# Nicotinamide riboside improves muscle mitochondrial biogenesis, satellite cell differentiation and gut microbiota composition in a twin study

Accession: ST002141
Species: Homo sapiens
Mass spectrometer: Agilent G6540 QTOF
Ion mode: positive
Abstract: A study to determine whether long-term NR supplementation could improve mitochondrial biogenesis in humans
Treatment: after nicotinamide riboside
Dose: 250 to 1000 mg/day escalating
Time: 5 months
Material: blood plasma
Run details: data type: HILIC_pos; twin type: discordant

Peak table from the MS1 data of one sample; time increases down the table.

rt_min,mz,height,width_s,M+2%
0.10,410.344,5.3e2,16,-
0.12,256.227,5.2e2,7,-
0.14,283.176,7.9e2,8,-
0.14,290.108,4.3e2,7,-
0.15,251.186,6.3e2,16,-
0.16,243.207,7.3e2,16,-
0.16,294.256,4.9e2,9,-
0.17,333.302,9.3e2,11,-
0.17,198.185,4.7e2,12,-
0.17,197.128,4.1e2,6,-
0.17,172.133,3.9e2,6,-
0.18,122.081,8.4e2,6,-
0.18,230.174,4.8e2,8,-
0.18,484.383,4.7e2,3,-
0.19,290.286,6.1e2,7,-
0.19,542.432,6.0e2,2,-
0.19,181.171,5.4e2,5,-
0.19,279.163,5.1e2,6,-
0.19,167.117,4.1e2,15,-
0.20,440.378,5.7e2,7,-
0.20,429.338,5.4e2,8,-
0.20,256.171,4.6e2,8,-
0.20,737.218,4.3e2,8,-
0.20,298.045,4.0e2,9,-
0.20,260.160,3.9e2,9,-
0.21,334.309,6.7e2,5,-
0.21,528.437,5.2e2,10,-
0.21,216.195,5.1e2,4,-
0.21,426.362,3.9e2,4,-
0.22,408.331,6.2e2,10,-
0.22,234.096,6.1e2,12,-
0.22,369.348,4.5e2,2,-
0.23,243.135,8.6e2,19,-
0.23,354.336,5.6e2,17,-
0.23,59.060,4.8e2,9,-
0.24,209.162,8.4e2,6,-
0.24,164.141,6.0e2,7,-
0.24,228.230,5.2e2,13,-
0.24,280.238,4.7e2,15,-
0.25,208.137,4.8e2,4,-
0.25,392.342,4.5e2,15,-
0.26,319.285,7.6e2,16,-
0.26,128.107,4.0e2,8,-
0.26,396.349,3.9e2,4,-
0.27,199.127,1.2e3,4,-
0.27,498.400,6.4e2,9,-
0.27,300.204,5.8e2,11,-
0.27,484.398,4.2e2,10,-
0.27,462.322,4.2e2,5,-
0.28,181.169,7.1e2,12,-
0.28,174.127,6.9e2,4,-
0.28,645.499,5.1e2,9,-
0.28,349.296,4.3e2,7,-
0.28,153.101,4.1e2,5,-
0.28,128.117,4.0e2,7,-
0.29,193.142,1.0e3,4,-
0.29,242.222,7.8e2,18,-
0.30,659.512,6.0e2,4,-
0.30,279.160,5.2e2,9,-
0.30,172.132,4.5e2,5,-
0.30,223.989,4.4e2,12,-
0.30,346.132,4.2e2,13,-
0.31,227.174,1.4e3,7,-
0.31,142.096,7.3e2,7,-
0.31,218.075,6.5e2,9,-
0.31,272.228,6.3e2,6,-
0.31,245.192,5.3e2,5,-
0.32,196.126,4.5e2,4,-
0.32,676.677,3.8e2,6,-
0.33,308.268,4.6e2,4,-
0.34,290.283,7.1e2,4,-
0.34,170.127,5.7e2,9,-
0.34,325.199,5.0e2,6,-
0.34,266.104,4.3e2,4,-
0.35,333.299,9.0e2,13,-
0.35,372.271,6.4e2,8,-
0.35,283.175,5.7e2,10,-
0.35,313.329,5.3e2,18,-
0.35,396.356,5.2e2,5,-
0.35,166.122,4.5e2,4,-
0.35,227.209,4.5e2,5,-
0.35,147.983,4.4e2,4,-
0.35,125.071,4.1e2,6,-
0.36,226.179,1.1e3,4,-
0.36,408.331,6.9e2,4,-
0.36,209.165,6.6e2,6,-
0.36,182.984,4.7e2,3,-
0.36,197.128,4.4e2,4,-
0.38,225.195,7.7e2,4,-
0.38,364.141,6.6e2,4,-
0.38,498.406,6.4e2,6,-
0.38,343.297,6.0e2,4,-
0.38,372.347,5.5e2,7,-
0.39,440.384,6.9e2,11,-
0.39,237.232,6.3e2,2,-
0.39,453.344,5.3e2,13,-
0.40,156.113,6.4e2,13,-
0.40,210.161,6.3e2,5,-
0.40,150.077,3.9e2,5,-
0.43,501.397,2.0e3,3,-
0.43,544.450,1.1e3,2,-
0.44,874.780,1.5e3,4,-
0.45,599.409,2.2e3,3,-
0.45,555.443,1.9e3,4,-
0.45,385.348,1.9e3,2,-
0.46,315.254,2.3e3,2,-
0.46,573.336,1.9e3,2,-
0.46,667.336,1.9e3,7,-
0.46,600.319,1.8e3,2,-
0.46,301.216,1.6e3,6,-
0.46,409.371,1.5e3,9,-
0.46,123.116,1.4e3,3,-
0.46,650.347,1.4e3,3,-
0.47,535.399,2.4e3,4,-
0.47,439.374,2.3e3,6,-
0.47,403.212,2.1e3,2,-
0.47,459.347,2.1e3,3,-
0.47,491.373,2.1e3,3,-
0.47,293.211,2.0e3,4,-
0.47,230.176,1.9e3,7,-
0.47,602.434,1.8e3,3,-
0.47,497.423,1.7e3,7,-
0.47,251.200,1.7e3,3,-
0.47,465.359,1.4e3,3,-
0.48,201.055,2.2e3,2,-
0.48,311.222,2.1e3,4,-
0.48,440.363,2.0e3,5,-
0.48,445.252,1.9e3,3,-
0.49,289.217,2.3e3,2,-
0.49,317.212,1.9e3,4,-
0.49,666.339,1.8e3,6,-
0.49,702.535,1.1e3,5,-
0.50,578.282,2.1e3,2,-
0.50,276.196,1.9e3,8,-
0.50,506.259,1.6e3,4,-
0.50,580.298,1.3e3,4,-
0.50,335.222,1.0e3,2,-
0.50,279.161,9.4e2,6,-
0.51,397.309,2.3e3,2,-
0.51,708.344,2.2e3,2,-
0.51,638.335,2.1e3,4,-
0.51,319.226,1.6e3,4,-
0.51,508.274,1.5e3,2,-
0.51,810.410,1.5e3,4,-
0.51,591.316,1.5e3,6,-
0.52,940.471,2.2e3,4,-
0.52,710.359,2.2e3,4,-
0.52,882.432,2.0e3,5,-
0.52,391.285,1.7e3,7,-
0.52,631.297,1.3e3,2,-
0.52,114.055,1.1e3,10,-
0.52,172.133,8.8e2,3,-
0.52,1054.508,8.7e2,6,-
0.53,768.396,2.3e3,4,-
0.53,884.447,2.3e3,4,-
0.53,561.290,2.3e3,2,-
0.53,285.125,2.2e3,2,-
0.53,840.419,2.0e3,4,-
0.53,439.381,2.0e3,12,-
0.53,183.148,2.0e3,2,-
0.53,1070.536,1.8e3,3,-
0.53,1200.601,1.8e3,4,-
0.53,754.382,1.7e3,5,-
0.53,838.407,1.7e3,3,-
0.53,428.337,1.6e3,8,-
0.53,337.238,1.3e3,4,-
0.53,731.360,9.8e2,3,-
0.53,725.521,9.0e2,2,-
0.53,129.102,9.0e2,12,-
0.54,559.276,2.2e3,3,-
0.54,898.461,2.2e3,3,-
0.54,968.472,2.0e3,2,91
0.54,896.448,1.8e3,4,-
0.54,1012.499,1.7e3,4,-
0.54,826.410,1.7e3,4,-
0.54,724.370,1.6e3,5,-
0.54,825.415,1.6e3,2,-
0.54,513.418,1.4e3,4,-
0.54,143.117,1.3e3,10,-
0.54,818.412,1.3e3,4,-
0.54,1098.534,1.2e3,4,-
0.54,1186.582,1.1e3,6,-
0.54,391.341,1.1e3,9,-
0.54,761.368,9.6e2,2,-
0.54,243.132,8.8e2,5,-
0.54,732.370,7.7e2,3,-
0.54,1040.517,7.0e2,3,-
0.55,1014.505,2.4e3,4,-
0.55,447.311,2.3e3,2,-
0.55,926.457,2.2e3,5,-
0.55,863.426,1.4e3,2,-
0.55,924.014,1.3e3,12,-
0.55,821.415,1.3e3,2,-
0.55,1142.558,1.3e3,4,-
0.55,123.098,1.2e3,12,-
0.55,537.534,1.2e3,12,-
0.55,240.194,1.1e3,4,-
0.55,1026.509,1.1e3,4,-
0.55,954.473,9.8e2,4,-
0.55,1228.598,9.0e2,4,-
0.55,322.285,8.7e2,10,-
0.55,150.128,8.5e2,10,-
0.55,782.384,8.1e2,5,-
0.55,861.420,7.6e2,3,-
0.56,151.096,2.3e3,10,-
0.56,607.295,2.1e3,2,-
0.56,1158.588,2.0e3,3,-
0.56,1100.549,1.8e3,3,-
0.56,153.128,1.6e3,3,-
0.56,1056.523,1.5e3,5,60
0.56,311.314,1.5e3,11,-
0.56,854.431,1.4e3,5,-
0.56,152.071,1.3e3,4,-
0.56,170.118,1.3e3,6,-
0.56,1144.572,1.2e3,5,-
0.56,351.219,1.0e3,5,-
0.56,804.414,1.0e3,4,-
0.56,890.448,9.8e2,7,-
0.56,956.473,8.4e2,8,-
0.56,224.126,8.3e2,5,-
0.56,868.430,8.2e2,7,-
0.56,1316.648,7.6e2,5,-
0.57,986.509,1.8e3,2,-
0.57,1288.649,1.6e3,3,-
0.57,251.140,1.3e3,3,-
0.57,312.158,1.2e3,6,-
0.57,1086.534,8.8e2,8,-
0.57,243.207,8.6e2,7,-
0.57,1230.607,8.5e2,7,-
0.57,1274.633,7.9e2,4,-
0.57,218.078,5.9e2,6,-
0.58,1116.573,1.4e3,2,-
0.58,356.191,1.2e3,4,-
0.58,737.359,1.2e3,2,-
0.58,372.347,1.1e3,6,-
0.58,319.132,1.1e3,4,-
0.58,162.128,1.1e3,9,-
0.58,285.298,9.2e2,10,-
0.58,984.494,8.5e2,7,-
0.58,955.476,8.2e2,4,-
0.59,532.296,1.9e3,2,-
0.59,453.396,1.0e3,6,-
0.59,998.490,9.3e2,5,-
0.59,1418.712,8.7e2,2,-
0.59,365.342,6.9e2,5,-
0.59,1244.617,5.5e2,2,-
0.60,155.118,2.3e3,3,-
0.60,158.118,1.7e3,4,-
0.60,451.423,1.1e3,4,-
0.60,914.461,6.8e2,7,-
0.60,900.445,6.5e2,4,-
0.60,256.173,4.9e2,4,-
0.61,349.141,2.3e3,2,-
0.61,226.159,1.9e3,7,-
0.61,139.122,1.8e3,11,-
0.61,182.190,1.7e3,2,-
0.61,324.135,1.6e3,3,-
0.61,185.128,1.5e3,2,-
0.61,869.439,8.8e2,5,-
0.61,934.469,8.4e2,5,-
0.61,237.232,7.0e2,9,-
0.61,344.229,6.7e2,3,-
0.61,351.330,6.7e2,4,-
0.61,347.315,6.4e2,5,-
0.62,285.124,1.2e3,3,-
0.62,182.154,1.1e3,6,-
0.62,105.954,1.1e3,5,-
0.62,282.280,1.1e3,8,-
0.62,708.498,1.0e3,3,-
0.62,999.504,1.0e3,4,-
0.62,137.114,8.8e2,7,-
0.62,841.429,6.6e2,4,-
0.62,1064.533,5.4e2,3,-
0.62,117.101,5.3e2,6,-
0.62,991.491,4.7e2,4,-
0.62,372.270,4.7e2,2,-
0.62,236.200,4.5e2,3,-
0.63,647.234,2.1e3,6,-
0.63,200.164,1.5e3,3,-
0.63,631.238,1.4e3,3,-
0.63,601.264,1.1e3,2,-
0.63,434.206,1.0e3,4,-
0.63,913.464,9.6e2,3,-
0.63,565.565,8.1e2,6,-
0.63,223.216,6.0e2,6,-
0.63,978.497,5.5e2,3,-
0.64,900.681,2.3e3,2,-
0.64,760.578,1.5e3,2,-
0.64,154.086,1.1e3,6,-
0.64,369.347,7.9e2,3,-
0.64,209.154,7.1e2,4,-
0.65,599.250,1.4e3,5,-
0.65,226.216,1.3e3,3,-
0.65,172.133,1.2e3,2,-
0.65,649.250,9.2e2,4,-
0.65,168.122,6.3e2,4,-
0.69,166.063,1.3e3,3,-
0.70,690.540,1.1e3,3,-
0.71,1486.091,2.2e3,2,-
0.71,1535.127,2.2e3,2,-
0.71,123.055,2.1e3,4,-
0.71,422.326,1.7e3,2,-
0.71,272.259,1.4e3,4,-
0.71,692.548,1.2e3,2,-
0.71,256.175,7.2e2,10,-
0.72,826.595,1.5e3,3,-
0.72,1485.103,1.1e3,2,-
0.72,143.118,1.1e3,7,-
0.72,196.170,9.3e2,5,-
0.72,739.548,6.4e2,2,-
0.73,802.596,2.0e3,4,-
0.73,1549.114,1.7e3,2,-
0.73,801.586,1.2e3,2,-
0.73,1574.142,1.2e3,2,-
0.73,300.202,1.1e3,4,-
0.73,89.060,1.1e3,6,-
0.73,182.155,1.0e3,5,-
0.73,206.140,8.2e2,4,-
0.74,414.336,2.4e3,2,-
0.74,599.391,2.2e3,2,-
0.74,821.611,1.7e3,3,-
0.74,163.086,1.5e3,3,-
0.74,1498.087,1.2e3,3,-
0.74,354.265,1.1e3,4,-
0.74,714.543,9.6e2,5,-
0.75,738.508,2.4e3,2,-
0.75,177.103,1.5e3,5,-
0.75,300.290,1.5e3,2,-
0.75,749.549,1.4e3,2,-
0.75,123.117,1.1e3,2,-
0.75,823.634,9.8e2,7,-
0.75,599.249,5.8e2,9,-
0.76,820.525,1.5e3,10,-
0.77,512.415,2.3e3,155,-
0.77,797.528,1.9e3,7,-
0.77,717.528,1.6e3,3,-
0.77,150.127,8.7e2,15,-
0.77,237.233,7.5e2,6,-
0.77,674.437,7.3e2,4,-
0.77,203.064,7.3e2,10,-
0.77,845.526,6.8e2,7,-
0.78,125.107,2.4e3,6,-
0.78,650.439,2.3e3,3,-
0.78,192.139,2.1e3,5,-
0.78,540.446,1.6e3,43,-
0.78,364.250,7.7e2,4,-
0.78,617.257,5.8e2,6,-
0.78,498.401,5.5e2,6,-
0.78,363.311,5.3e2,7,-
0.78,243.207,5.3e2,7,-
0.79,822.542,1.3e3,8,-
0.79,164.074,1.1e3,3,-
0.79,227.167,8.6e2,4,-
0.79,516.415,7.0e2,13,-
0.79,154.159,5.2e2,3,-
0.79,110.060,4.1e2,2,-
0.80,824.558,9.6e2,8,-
0.80,469.393,7.9e2,16,-
0.80,175.096,7.2e2,8,-
0.80,312.159,6.9e2,7,-
0.80,753.558,6.3e2,6,-
0.81,748.536,2.2e3,7,-
0.81,386.289,2.1e3,6,-
0.81,532.439,1.5e3,12,-
0.81,716.348,1.2e3,4,-
0.81,116.070,1.2e3,2,-
0.81,333.300,9.3e2,12,-
0.81,266.223,9.0e2,7,-
0.81,347.314,7.1e2,18,-
0.81,616.251,6.7e2,9,-
0.81,378.327,6.4e2,7,-
0.81,351.328,5.8e2,15,-
0.81,665.460,5.3e2,16,-
0.81,848.559,4.9e2,8,-
0.81,728.536,4.6e2,5,-
0.81,172.097,4.3e2,5,-
0.82,243.287,1.0e3,14,-
0.82,58.065,7.3e2,3,-
0.82,702.534,7.0e2,7,-
0.82,802.539,6.3e2,9,-
0.82,109.076,5.3e2,12,-
0.83,774.578,2.2e3,5,-
0.83,86.060,1.9e3,3,-
0.83,633.256,1.4e3,7,-
0.83,105.954,1.2e3,17,-
0.83,466.354,1.0e3,6,-
0.83,285.299,9.0e2,15,-
0.83,364.307,5.2e2,10,-
0.83,585.475,5.1e2,13,-
0.84,282.279,1.1e3,6,-
0.84,128.071,1.0e3,2,-
0.84,399.358,9.9e2,3,-
0.84,239.149,9.2e2,27,-
0.84,720.341,6.2e2,5,-
0.84,541.449,6.0e2,18,-
0.84,299.140,5.7e2,6,-
0.84,230.176,5.1e2,9,-
0.84,1384.839,4.9e2,4,-
0.84,1406.825,3.9e2,3,-
0.84,223.217,3.8e2,4,-
